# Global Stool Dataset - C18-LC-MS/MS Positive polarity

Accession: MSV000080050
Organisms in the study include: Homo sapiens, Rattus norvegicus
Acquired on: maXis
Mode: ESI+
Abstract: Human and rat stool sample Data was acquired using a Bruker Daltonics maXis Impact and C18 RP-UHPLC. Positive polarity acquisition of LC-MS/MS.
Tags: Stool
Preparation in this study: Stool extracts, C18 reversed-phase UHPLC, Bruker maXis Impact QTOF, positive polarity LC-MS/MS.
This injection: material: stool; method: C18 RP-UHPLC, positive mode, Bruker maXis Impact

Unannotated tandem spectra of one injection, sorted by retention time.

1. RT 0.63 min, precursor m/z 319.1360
110.0725(543); 132.1009(650); 141.0666(753); 141.1015(1041); 156.1020(887); 173.1283(855); 183.1114(575); 201.1224(2754); 244.1673(564); 319.1350(10000)

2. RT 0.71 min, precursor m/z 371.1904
110.0697(6294); 129.1043(5161); 130.0856(6318); 136.0389(4067); 143.0804(3682); 149.0783(3955); 162.0540(10000); 197.1267(3818); 223.1580(8545); 227.0977(3523)

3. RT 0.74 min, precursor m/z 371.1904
110.0704(9390); 120.0801(4695); 129.1005(4167); 130.0866(5913); 131.0701(4187); 162.0522(10000); 187.1071(4451); 188.1117(4653); 197.1293(8091); 215.1412(7217)

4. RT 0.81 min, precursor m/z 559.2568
129.1026(307); 136.0733(281); 185.0856(271); 201.1217(346); 215.0891(301); 229.1562(275); 262.1234(321); 279.1292(271); 332.1667(291); 559.2571(10000)

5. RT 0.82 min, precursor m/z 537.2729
126.0574(3076); 129.1016(4907); 131.0695(10000); 138.0566(7041); 149.0811(6763); 168.0644(3193); 186.0794(4014); 187.0733(4482); 187.1039(3403); 308.1218(3567)

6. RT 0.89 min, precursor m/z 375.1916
129.1003(6704); 136.0380(6438); 157.0599(9448); 171.0745(7129); 181.0584(5904); 197.1251(6759); 201.1235(10000); 216.1230(8088); 243.1309(5882); 294.1406(6835)

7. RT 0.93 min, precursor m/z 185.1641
91.0542(2922); 115.0539(5825); 116.0605(1509); 117.0581(3398); 118.0641(10000); 142.0636(2727); 143.0729(8872); 144.0823(4360); 146.0589(4648); 170.0625(1509)

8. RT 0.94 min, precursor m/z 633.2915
131.0642(473); 133.0675(399); 188.0705(631); 231.1048(406); 259.1570(423); 326.1800(396); 343.1494(413); 630.3518(631); 631.2828(490); 633.2916(10000)

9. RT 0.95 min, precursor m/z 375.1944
132.0996(5611); 136.0370(4248); 157.0611(6047); 169.0597(4386); 181.0588(10000); 183.1156(5730); 198.1140(3853); 199.0717(6935); 216.0951(7590); 217.0795(4425)

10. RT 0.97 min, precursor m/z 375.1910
102.0538(5039); 132.1004(5077); 136.0398(5468); 157.0607(6909); 181.0622(5521); 188.0691(4670); 197.1269(5762); 199.0718(6668); 216.0975(10000); 243.1344(4631)

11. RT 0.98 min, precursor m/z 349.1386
110.0728(3403); 120.0799(3691); 126.0546(4751); 144.0638(5659); 153.0658(2878); 154.0501(3789); 159.0909(3098); 162.0557(2935); 171.0753(3044); 189.0867(10000)

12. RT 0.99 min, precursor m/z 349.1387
102.0563(3127); 120.0797(5078); 126.0542(6548); 132.1019(3879); 136.0744(3025); 144.0632(4272); 154.0484(6719); 171.0751(3162); 189.0860(10000); 206.0927(5420)

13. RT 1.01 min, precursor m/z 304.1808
100.0742(3474); 132.1006(3545); 139.0199(3826); 146.0590(9028); 159.1117(6011); 167.0150(4807); 185.0275(3333); 188.0697(10000); 217.1320(6982); 245.1280(7285)

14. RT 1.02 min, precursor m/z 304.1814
120.0795(3452); 129.1021(3152); 132.1005(3801); 139.0211(3508); 146.0594(4844); 159.1095(3198); 167.0165(4065); 188.0698(10000); 217.1314(5908); 245.1266(6587)

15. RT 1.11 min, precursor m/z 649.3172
131.0681(1877); 144.0761(1127); 146.0602(1583); 149.0808(906); 188.0693(10000); 189.0732(1406); 205.0961(4375); 223.1174(957); 297.1556(1326); 445.2300(2637)

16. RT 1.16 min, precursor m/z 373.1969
136.0773(10000); 147.0773(4302); 167.0122(3838); 181.0590(7153); 188.0660(6685); 197.1323(3809); 199.0709(7266); 215.1368(4768); 217.0833(7617); 243.1349(3867)

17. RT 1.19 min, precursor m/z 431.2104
110.0713(2043); 116.0652(1592); 136.0749(1951); 159.0891(1478); 183.1134(2979); 198.0868(2002); 201.1219(7979); 203.1023(10000); 266.1242(1838); 365.1992(1489)

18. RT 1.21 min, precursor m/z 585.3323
112.0874(2277); 155.0771(1615); 211.1529(2590); 215.1373(1974); 299.2195(2172); 354.1810(1951); 371.2020(10000); 372.2098(5376); 469.2367(1685); 585.3317(9619)

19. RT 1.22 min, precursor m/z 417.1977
110.0709(2551); 120.0772(2664); 129.1012(4009); 132.0648(10000); 141.1031(3660); 145.0597(3440); 155.0795(2964); 157.0943(2664); 173.0938(3376); 231.0876(2900)

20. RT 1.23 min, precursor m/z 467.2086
130.0597(306); 136.0751(239); 140.0711(208); 141.1029(224); 186.0907(205); 188.0749(331); 189.1107(296); 277.1878(212); 403.0508(230); 467.2089(10000)

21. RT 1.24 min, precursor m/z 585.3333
211.1552(1138); 215.1384(2106); 228.1793(994); 282.1864(1027); 299.2168(1909); 351.2011(961); 354.1738(2642); 371.2014(10000); 372.2068(1884); 585.3344(7397)

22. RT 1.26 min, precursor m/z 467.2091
120.0804(313); 164.1148(229); 183.1456(218); 208.0988(214); 215.1382(296); 230.1133(239); 235.1096(237); 321.1420(220); 383.0919(214); 467.2108(10000)

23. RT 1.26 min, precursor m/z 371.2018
110.0701(3655); 129.1026(2354); 137.0625(3340); 148.0753(2627); 155.0815(3171); 162.0540(10000); 207.1244(2479); 227.1055(2751); 231.0641(2605); 250.1471(2542)

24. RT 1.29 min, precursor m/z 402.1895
102.0558(3774); 110.0718(10000); 116.0697(3696); 129.1026(4387); 136.0772(4443); 159.0759(3008); 187.1061(2969); 188.1108(2529); 209.1044(4272); 266.1213(3064)

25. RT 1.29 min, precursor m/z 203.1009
115.0555(3235); 117.0588(1931); 118.0661(7310); 132.0813(3152); 142.0640(2089); 143.0731(3787); 144.0813(3679); 146.0574(10000); 159.0902(2421); 188.0692(2368)

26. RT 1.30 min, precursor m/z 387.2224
110.0713(2498); 141.1022(4966); 147.1120(3672); 169.1010(2488); 183.1539(2988); 195.0756(2388); 230.1382(10000); 244.1629(2759); 286.1771(3350); 355.1891(2357)

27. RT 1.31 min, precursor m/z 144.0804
94.9850(1439); 115.0541(10000); 116.0578(1243); 117.0590(5718); 118.0654(1332); 128.0490(2700); 129.0515(1527); 140.0478(1722); 142.0627(2433); 144.0784(6733)

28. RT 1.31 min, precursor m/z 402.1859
110.0716(10000); 115.0856(3748); 129.1009(3901); 136.0772(5078); 165.0527(3970); 182.0807(3901); 187.1066(5566); 230.1355(4167); 248.1111(9956); 266.1247(7207)

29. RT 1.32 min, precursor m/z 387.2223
141.1003(2573); 153.1025(2332); 155.0820(3079); 169.0963(4727); 171.1135(2942); 197.1281(2458); 199.1065(2869); 230.1364(10000); 244.1626(3162); 286.1767(2583)

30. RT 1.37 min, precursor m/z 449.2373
102.0543(3268); 110.0714(10000); 120.0819(3367); 129.1012(6536); 130.0471(5030); 161.0893(4217); 223.1578(3327); 243.1269(4098); 251.1467(5367); 348.1648(3189)

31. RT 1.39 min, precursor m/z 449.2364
102.0547(3635); 110.0708(10000); 129.1010(7066); 159.0774(4519); 171.0787(5959); 171.1070(3543); 181.0561(3487); 223.1526(9869); 251.1511(4463); 348.1694(3412)

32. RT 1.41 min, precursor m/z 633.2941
166.0838(798); 186.1205(869); 213.1337(886); 267.1147(1091); 302.1212(1321); 325.1339(2074); 338.2113(958); 339.1367(940); 630.2719(975); 633.2909(10000)

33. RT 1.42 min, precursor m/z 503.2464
143.1177(2559); 159.0753(9048); 186.0847(1820); 187.0703(10000); 189.1221(4895); 197.1265(2177); 199.0678(2428); 228.0969(3574); 244.0947(9629); 256.1297(2756)

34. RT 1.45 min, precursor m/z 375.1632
110.0686(670); 129.1003(762); 130.0507(714); 136.0744(682); 144.0781(709); 171.0805(700); 174.1037(647); 201.1237(700); 213.1213(776); 375.1620(10000)

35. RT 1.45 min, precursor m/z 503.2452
143.1199(1837); 159.0761(4277); 187.0697(10000); 188.0723(2581); 189.1223(2249); 244.0911(7290); 245.0956(1818); 260.1617(2198); 315.1309(2720); 344.1569(1656)

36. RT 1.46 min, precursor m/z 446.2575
102.0567(8643); 110.0733(10000); 129.1021(7822); 131.0746(5996); 136.0780(5645); 159.0759(5806); 171.0785(7129); 187.0703(8770); 243.1335(5996); 300.1101(6465)

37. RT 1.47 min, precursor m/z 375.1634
129.1025(797); 132.1029(1058); 136.0741(1947); 173.1246(673); 181.0566(992); 195.1112(977); 197.1626(889); 211.1333(807); 213.1341(920); 375.1613(10000)

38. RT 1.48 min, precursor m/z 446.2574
110.0709(10000); 120.0804(4875); 129.0984(6514); 141.0661(5352); 161.0896(5762); 197.1261(4534); 203.1039(4714); 223.1542(8770); 243.1344(5605); 247.1338(3962)

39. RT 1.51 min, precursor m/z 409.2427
98.0592(2722); 110.0721(2759); 136.0388(1855); 136.0753(5542); 169.1335(2164); 213.1217(2593); 215.1372(10000); 216.1390(2295); 312.1917(5757); 313.1942(1974)

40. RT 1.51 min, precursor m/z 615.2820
158.0891(509); 166.0891(421); 204.0867(565); 205.0418(437); 252.1366(443); 330.1374(670); 341.1673(454); 587.1609(460); 599.2332(432); 615.2880(10000)

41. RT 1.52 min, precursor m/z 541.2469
110.0749(180); 182.0833(187); 214.0763(180); 215.1467(201); 226.1218(173); 227.0600(178); 229.1178(210); 244.1200(203); 390.1555(182); 541.2455(10000)

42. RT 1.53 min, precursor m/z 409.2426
120.0801(4043); 126.0516(3252); 129.1080(1730); 166.0827(2017); 185.0546(2234); 195.1077(1775); 213.1256(2279); 215.1383(10000); 312.1908(5278); 409.2467(2017)

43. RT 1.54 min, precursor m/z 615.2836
157.0523(1022); 187.1117(1047); 189.0865(811); 201.1235(929); 230.1429(836); 244.0959(836); 278.0823(887); 309.1809(963); 333.0902(1039); 615.2858(10000)

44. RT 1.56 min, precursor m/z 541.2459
129.0998(177); 136.0721(205); 174.0991(201); 201.1262(187); 229.1163(211); 235.1074(179); 240.0944(237); 266.1151(197); 280.0945(217); 541.2460(10000)

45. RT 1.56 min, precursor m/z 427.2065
120.0788(4937); 198.0903(3796); 215.1388(10000); 230.1340(3369); 246.1106(5508); 264.1243(4724); 341.1533(3689); 343.1656(7593); 344.1666(4277); 391.1828(4331)

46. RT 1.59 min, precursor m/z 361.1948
120.0824(2125); 143.1145(1499); 185.1652(1381); 186.1100(1381); 189.1229(1698); 200.1268(10000); 201.1313(1798); 209.1010(1517); 307.1619(2362); 309.1794(1816)

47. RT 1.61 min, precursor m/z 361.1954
120.0802(2006); 129.1002(2018); 143.1181(3152); 164.1073(2656); 182.1148(3762); 186.1052(2396); 187.1070(2240); 200.1263(10000); 218.1391(4219); 307.1684(2800)

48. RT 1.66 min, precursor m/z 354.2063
120.0814(3445); 129.1016(4199); 136.0751(10000); 147.0429(2134); 159.0762(1743); 166.0849(2190); 222.1214(1715); 239.1482(1869); 240.1337(2357); 339.2055(1730)

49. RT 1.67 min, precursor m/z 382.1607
120.0804(10000); 126.0529(4929); 136.0761(4668); 165.0544(4890); 166.0838(6641); 171.0756(5571); 173.1276(4768); 182.0791(7402); 189.0848(7183); 283.1306(5093)

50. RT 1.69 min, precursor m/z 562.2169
127.0513(1284); 173.0964(2061); 181.0633(1423); 187.1068(10000); 216.0931(1238); 217.0799(2522); 245.0760(3911); 318.1429(1227); 359.1753(1597); 460.6676(1748)

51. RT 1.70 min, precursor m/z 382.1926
120.0807(10000); 126.0550(7720); 128.1091(3306); 136.0764(5586); 165.0522(3730); 166.0846(9233); 171.0737(5586); 173.1285(5269); 182.0807(3369); 189.0859(3455)

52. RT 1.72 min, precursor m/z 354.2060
119.0475(3977); 120.0819(2871); 129.1024(4441); 136.0752(10000); 147.0410(2407); 166.0830(2896); 171.1487(2510); 222.1196(2136); 239.1485(2175); 240.1314(2703)

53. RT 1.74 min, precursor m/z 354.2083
119.0479(3125); 120.0802(3667); 129.1035(5112); 136.0752(10000); 137.0783(2866); 147.0442(2009); 167.0927(1621); 177.0988(1740); 239.1542(2362); 240.1366(1927)

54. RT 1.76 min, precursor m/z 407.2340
129.1019(3132); 136.0765(4158); 164.1085(5635); 166.0871(2424); 212.1254(3584); 215.1380(5635); 230.1374(10000); 312.1894(2832); 323.1966(5889); 371.2142(6323)

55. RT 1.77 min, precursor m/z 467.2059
120.0809(1289); 123.0671(995); 129.1039(1220); 136.0776(814); 156.0770(751); 183.0754(757); 291.1425(4324); 292.1472(764); 465.1856(914); 467.2107(10000)

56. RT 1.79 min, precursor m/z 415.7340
129.1015(10000); 141.1007(2976); 157.0977(2739); 185.0905(3691); 185.1635(9282); 209.0913(2544); 213.1578(2341); 229.1530(2333); 244.1271(3308); 284.1216(4448)

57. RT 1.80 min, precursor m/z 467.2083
120.0792(848); 136.0759(1743); 156.0765(764); 187.0674(1134); 198.0604(681); 254.9964(681); 277.1242(723); 291.1437(1534); 292.1440(770); 467.2104(10000)

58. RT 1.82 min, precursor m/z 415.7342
129.1019(10000); 141.1039(2974); 157.0954(3882); 185.0919(4431); 185.1644(9448); 213.1604(3440); 226.1179(4355); 244.1279(3508); 248.1606(3203); 284.1236(4229)

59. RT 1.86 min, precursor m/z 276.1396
107.0484(3494); 111.0513(2480); 123.0454(1740); 146.0576(5103); 147.0111(1787); 152.9469(1836); 188.0712(10000); 188.9970(2834); 209.0105(1836); 230.1360(3735)

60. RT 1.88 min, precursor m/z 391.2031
116.0725(1879); 159.0923(1990); 164.1034(2152); 171.1140(1757); 212.1316(2051); 230.1368(10000); 248.1436(1696); 307.1649(4651); 319.1343(2396); 355.1864(3613)
